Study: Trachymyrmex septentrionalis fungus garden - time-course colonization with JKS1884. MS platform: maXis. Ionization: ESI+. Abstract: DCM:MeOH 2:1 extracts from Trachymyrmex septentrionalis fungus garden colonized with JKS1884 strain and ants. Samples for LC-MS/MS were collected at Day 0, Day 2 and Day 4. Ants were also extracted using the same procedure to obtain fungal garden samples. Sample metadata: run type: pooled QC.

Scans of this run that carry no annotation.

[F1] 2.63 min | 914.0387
mz,intensity
289.1361,2
293.0118,100
293.1193,2
294.0154,12
295.0071,6
302.9784,2
311.0237,11
314.9887,4
335.0452,2
542.9902,2
593.9969,3
622.0139,4
625.4041,3
643.9193,2
643.9942,4
644.0244,5
724.9588,3
870.7599,2

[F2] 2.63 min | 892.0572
mz,intensity
116.0316,4
156.0133,57
156.9973,3
157.0171,4
158.0110,3
199.0754,3
271.0331,40
271.9354,2
272.0303,7
273.0279,5
273.0531,3
275.1724,3
301.0745,4
314.9944,4
540.0100,3
604.9482,2
622.0325,100
623.0387,10
624.0199,2

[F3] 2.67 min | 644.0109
mz,intensity
125.9926,9
156.0148,6
180.0659,6
242.9234,11
253.9435,6
262.8698,7
288.9429,6
301.0688,8
305.1180,6
422.1895,7
434.9300,6
460.9738,7
476.0085,6
520.0121,6
540.0023,6
542.0043,10
544.9778,6
582.0175,14
583.0054,7
585.0185,6
595.9865,8
602.0176,71
603.0226,29
619.9485,6
639.9769,12
644.0132,100

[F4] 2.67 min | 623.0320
mz,intensity
287.9494,4
289.9436,6
331.9529,10
351.9597,7
352.9449,4
353.9572,4
373.9642,4
393.9698,19
413.9766,12
415.9713,11
455.9884,17
457.9787,6
475.9938,18
477.9894,37
478.9883,4
540.0054,93
541.0099,13
558.0166,28
559.0217,4
623.0314,100

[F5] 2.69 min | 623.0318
mz,intensity
289.9423,6
290.9276,4
331.9549,8
351.9597,5
373.9631,4
393.9698,19
413.9770,12
415.9731,9
455.9865,18
457.9821,6
475.9928,19
477.9894,34
540.0060,93
541.0098,9
558.0149,28
623.0321,100

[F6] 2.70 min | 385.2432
mz,intensity
127.0898,18
128.0918,4
145.0682,4
155.0840,25
156.0712,4
169.1380,4
173.0875,4
200.9300,4
215.1407,100
216.1435,4
226.1512,7
255.1373,7
268.1677,4
272.1585,24
294.2108,4
339.2183,4
373.9758,4

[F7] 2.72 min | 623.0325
mz,intensity
289.9431,6
291.9391,4
311.9458,5
329.9583,4
331.9543,11
333.9494,4
351.9601,8
353.9539,5
373.9637,4
393.9698,20
413.9777,16
415.9742,15
455.9868,18
457.9846,6
475.9933,22
477.9898,36
478.9913,4
540.0065,100
541.0086,11
558.0165,31
559.0224,5
623.0339,95

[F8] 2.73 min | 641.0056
mz,intensity
196.0815,4
215.9317,4
326.9896,5
393.9662,6
455.9819,9
539.9980,9
556.0411,4
559.0094,4
562.0184,5
581.4576,4
582.0073,6
601.9583,7
602.0256,100
603.0297,16
604.0386,6
640.9993,5

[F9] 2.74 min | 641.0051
mz,intensity
179.0318,3
247.9305,4
286.0353,3
289.9443,3
316.9948,4
337.2054,4
339.0074,3
351.9604,3
356.2173,3
435.9865,3
436.8945,3
455.9945,8
475.9947,4
477.9938,4
505.8252,4
540.0084,3
602.0214,100
602.1808,3
603.0302,13

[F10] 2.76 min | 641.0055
mz,intensity
180.0670,3
310.9995,4
350.2303,3
373.9639,5
455.9801,5
496.9860,4
518.0078,5
519.9894,4
540.0100,4
540.0521,4
562.0148,3
581.9984,5
602.0267,100
603.0162,14
641.0106,16

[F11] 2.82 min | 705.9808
mz,intensity
232.8611,5
270.8872,6
313.0024,5
404.9618,5
476.9711,6
478.1018,4
484.7916,6
518.0023,5
528.1575,10
602.0240,22
622.0377,6
637.9846,4
644.0084,100
645.0078,17
646.0195,4
665.0995,5
686.0013,5
688.2871,5
705.9847,25

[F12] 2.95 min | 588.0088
mz,intensity
156.0136,12
285.0208,11
287.0184,3
301.0711,4
307.0023,100
308.0020,4
325.0114,3
358.9873,3
377.0022,6
378.9991,2

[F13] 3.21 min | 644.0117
mz,intensity
123.9984,8
212.1043,7
230.0836,6
263.9604,7
267.9372,7
268.1289,5
270.9240,5
276.1775,6
289.8958,5
311.9434,7
331.9525,8
334.8803,5
348.9796,8
364.8683,7
371.9794,7
393.9656,11
394.0133,7
437.9777,6
468.2405,6
517.9856,8
518.0097,7
540.0159,7
562.0104,9
582.0184,25
599.9611,8
602.0215,100
604.0453,7
637.9781,6
640.0120,5
641.5173,5
644.0095,94

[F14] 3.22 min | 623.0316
mz,intensity
269.9372,4
287.9471,4
289.9443,7
290.9272,4
291.9391,4
331.9518,12
351.9619,7
353.9597,4
373.9661,4
393.9705,22
395.9640,4
413.9766,14
415.9724,14
455.9869,20
457.9830,6
475.9926,23
477.9879,36
540.0059,100
541.0084,13
558.0162,35
559.0168,4
623.0322,100

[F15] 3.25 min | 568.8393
mz,intensity
129.1078,10
169.1401,6
180.1327,6
197.1366,7
201.1260,6
213.0851,9
226.1193,27
230.1140,100
231.1133,7
246.0745,7
291.1372,6
302.1334,6
327.2330,7
337.1433,6
339.2148,13
340.2051,11
348.9238,6
399.1740,6
413.2607,5
468.2486,22
509.8597,5
513.1240,5

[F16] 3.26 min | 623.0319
mz,intensity
269.9366,4
287.9487,4
289.9436,5
291.9384,4
329.9559,4
331.9530,11
333.9481,5
351.9610,9
353.9563,5
393.9701,20
395.9681,4
413.9760,14
415.9710,14
455.9873,20
457.9832,6
475.9936,23
477.9887,37
478.9885,5
540.0065,99
541.0099,13
558.0162,31
559.0216,4
623.0325,100

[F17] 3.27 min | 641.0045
mz,intensity
155.0074,3
186.9620,3
222.9612,4
227.1058,3
314.1330,3
331.0032,3
332.9404,3
390.9810,3
480.2917,3
517.9957,5
540.0067,5
562.0261,4
582.0123,10
602.0200,100
603.0244,12
622.0171,8
641.0089,14

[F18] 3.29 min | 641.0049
mz,intensity
304.8853,5
308.0762,5
389.9680,5
508.8043,5
517.9997,14
539.9932,5
541.0176,7
543.0237,6
576.2605,6
581.2142,5
582.9905,5
602.0234,100
603.0215,19
637.9838,11
641.0081,10

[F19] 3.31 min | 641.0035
mz,intensity
183.1544,5
247.9252,4
262.9190,6
298.9558,4
331.2029,4
352.2540,5
353.9547,5
364.0029,5
371.0088,5
371.9114,6
392.9998,6
402.9730,4
518.0063,5
539.8909,5
540.0175,8
552.7803,4
562.0013,4
582.0105,7
600.2775,4
602.0214,100
603.0265,25
604.0193,5
622.0254,5
641.0059,30

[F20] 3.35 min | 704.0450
mz,intensity
220.9404,5
223.0668,5
354.9373,4
398.9971,4
408.4337,5
427.1878,4
492.9429,5
517.9967,4
524.9303,5
582.0123,5
602.0406,20
617.9955,4
644.0121,100
645.0093,8
657.9757,4
685.9814,6
702.4073,5

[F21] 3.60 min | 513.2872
mz,intensity
101.0765,5
120.0838,15
126.0556,5
148.0676,4
167.1221,5
167.1541,5
168.1264,4
169.1242,4
171.1479,24
195.1102,4
197.1293,4
199.1395,4
208.1095,5
217.1313,19
227.0703,5
227.1064,5
228.0851,5
239.1782,5
242.1235,4
245.1169,100
246.1169,6
294.1799,4
306.1375,5
342.1834,37
343.1983,8
345.2026,5
351.1911,5
358.2029,6
386.2032,5
427.2663,10
439.1850,4
444.2946,4
455.2617,24
456.2658,8
472.2968,8
486.2695,6

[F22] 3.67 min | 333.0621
mz,intensity
107.0872,5
108.0487,4
156.0152,5
156.0809,7
157.0080,4
189.0894,4
206.0353,4
207.0573,6
219.0228,4
227.0537,5
230.0430,5
231.0389,3
234.0218,3
240.0137,4
248.0649,5
311.0801,3
313.2190,4
333.0597,100

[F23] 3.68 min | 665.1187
mz,intensity
153.0591,2
311.0816,7
326.0829,3
333.0688,3
349.0307,2
354.1803,3
355.0411,100
356.0409,16
357.0443,6
373.0488,3
385.0486,20
386.0524,5
508.1151,2
509.1528,3
512.0461,4
547.0003,3
659.1110,4
659.9680,2
661.0912,4

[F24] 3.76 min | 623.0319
mz,intensity
289.9432,7
331.9520,10
351.9587,7
353.9569,4
393.9706,20
395.9651,4
413.9764,14
415.9732,12
455.9867,21
457.9826,5
475.9925,21
477.9883,37
478.9874,5
540.0059,100
541.0071,12
558.0157,32
559.0193,5
623.0315,98

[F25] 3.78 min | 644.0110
mz,intensity
120.9913,6
125.9931,6
191.9636,6
199.1127,6
203.0712,5
220.1090,5
232.9194,6
249.0779,6
249.9747,7
275.9385,6
287.9352,6
290.0137,6
309.9586,7
370.8719,6
427.2570,7
429.2295,7
435.9755,7
437.1413,5
455.9808,7
517.9901,7
540.0085,6
542.9840,6
581.9261,7
582.0104,8
584.0323,6
602.0278,62
603.0035,9
622.0164,10
637.9600,11
638.9666,5
639.9694,9
641.0043,5
644.0132,100

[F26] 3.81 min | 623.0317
mz,intensity
289.9420,5
329.9577,4
331.9527,12
351.9593,9
373.9633,4
393.9687,17
395.9689,4
413.9745,11
415.9706,15
455.9868,17
457.9845,5
475.9943,19
477.9896,35
478.9889,4
540.0061,91
541.0073,11
558.0161,30
559.0182,4
623.0328,100

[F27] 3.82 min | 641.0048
mz,intensity
183.1275,4
320.8916,4
339.1169,4
359.2130,4
457.9887,5
477.9818,5
483.0284,4
541.8195,4
553.1697,4
578.7510,4
601.9543,5
602.0246,100
604.0431,5
620.0106,5
622.2578,4

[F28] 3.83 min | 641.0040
mz,intensity
212.9362,6
292.8686,4
320.9810,4
327.1313,4
349.2155,4
376.1770,4
429.0885,5
455.9705,4
471.2491,4
501.9996,5
523.9912,6
539.9957,5
540.0244,6
551.1084,4
582.0117,7
602.0244,100
603.0258,18
641.0024,16

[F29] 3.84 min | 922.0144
mz,intensity
164.9324,8
277.0669,6
278.9982,6
291.0519,5
301.1436,7
303.2207,5
421.8353,5
551.9733,6
565.9697,7
622.0179,7
644.0258,11
739.2823,5
791.0048,5
922.0111,100

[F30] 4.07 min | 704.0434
mz,intensity
360.8728,5
383.0455,6
416.0675,6
602.0352,12
622.0405,8
644.0122,100
645.0167,17
662.0065,6
679.9860,6
685.9718,5

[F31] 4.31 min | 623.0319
mz,intensity
269.9373,4
289.9438,6
309.9479,4
329.9585,4
331.9539,10
351.9588,8
353.9545,4
393.9707,19
413.9768,11
415.9727,15
455.9872,18
457.9839,6
475.9929,26
477.9884,38
540.0059,95
541.0076,10
558.0142,30
559.0184,4
623.0314,100

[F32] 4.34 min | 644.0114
mz,intensity
234.1306,5
271.0345,6
278.1905,57
279.1685,5
279.1874,6
290.9397,5
293.9166,6
320.8952,5
324.7428,6
332.9457,5
346.7683,5
539.9927,5
541.1234,6
562.0154,8
562.0488,6
582.0192,9
583.0093,6
602.0238,100
603.0301,7
603.0757,5
644.0182,38

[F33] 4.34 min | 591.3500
mz,intensity
117.0735,4
191.0865,3
233.1332,18
234.1376,6
278.1902,100
279.1933,19
280.1998,2

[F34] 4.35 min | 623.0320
mz,intensity
125.9955,3
269.9361,3
287.9492,5
289.9421,6
290.9288,4
291.9376,4
311.9504,3
329.9559,4
331.9531,13
333.9517,3
351.9586,7
352.9446,3
353.9532,5
373.9637,5
393.9691,23
395.9690,5
413.9750,13
415.9711,15
455.9870,17
457.9819,5
475.9929,23
477.9888,36
478.9893,4
540.0052,100
541.0094,12
558.0162,35
559.0182,4
623.0315,89

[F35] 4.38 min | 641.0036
mz,intensity
233.1066,4
289.9278,5
341.0181,4
387.0266,4
411.1143,4
456.0052,4
477.9895,5
498.9185,4
509.2089,4
538.0011,4
538.9682,5
540.0052,5
541.0145,4
582.0181,12
602.0242,100
603.0280,18
604.0189,5

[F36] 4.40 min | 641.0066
mz,intensity
157.1336,7
393.9800,5
413.0195,6
428.8278,6
511.0872,6
518.0062,10
540.0041,14
558.0172,6
599.9142,6
602.0217,100
603.0191,16
619.9653,7
641.0106,13

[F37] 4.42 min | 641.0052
mz,intensity
215.1111,7
255.0868,6
318.0031,9
330.9792,5
338.2194,7
363.2769,5
428.0139,7
464.9123,6
518.0063,6
520.0035,5
532.8376,6
538.0013,6
549.0460,7
557.2222,6
582.0287,5
599.7779,6
602.0262,100
603.0407,12
623.0295,6
641.0057,12

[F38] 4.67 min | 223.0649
mz,intensity
149.0278,38
151.0387,38
155.0227,33
160.9308,40
162.0391,28
166.9879,52
167.9885,35
169.0379,29
169.0541,28
172.9996,29
177.0393,31
189.0353,38
191.0021,100
191.9981,27
192.9877,35
195.0023,32
207.0333,62
208.0365,50
209.0163,83
216.9739,26

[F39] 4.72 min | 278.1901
mz,intensity
95.0523,7
105.0741,31
115.0275,10
115.0582,9
117.0752,46
118.0019,5
129.0733,24
141.0743,9
153.0784,6
154.0816,6
155.0841,32
158.9178,6
178.0809,27
179.0843,48
180.0989,14
183.9130,7
191.0894,90
192.0942,30
194.1032,8
201.0444,11
202.0509,8
203.0865,23
204.0927,41
205.1026,51
217.1055,10
218.1068,48
219.0607,51
219.1098,11
233.1332,100
234.1378,19
240.9034,5
246.1414,8
278.1918,24

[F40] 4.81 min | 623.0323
mz,intensity
322.1045,100
323.1075,18
324.1105,2
393.9703,3
413.9769,2
415.9705,2
455.9855,3
475.9926,4
477.9891,6
540.0057,16
541.0081,2
558.0149,5
623.0318,17
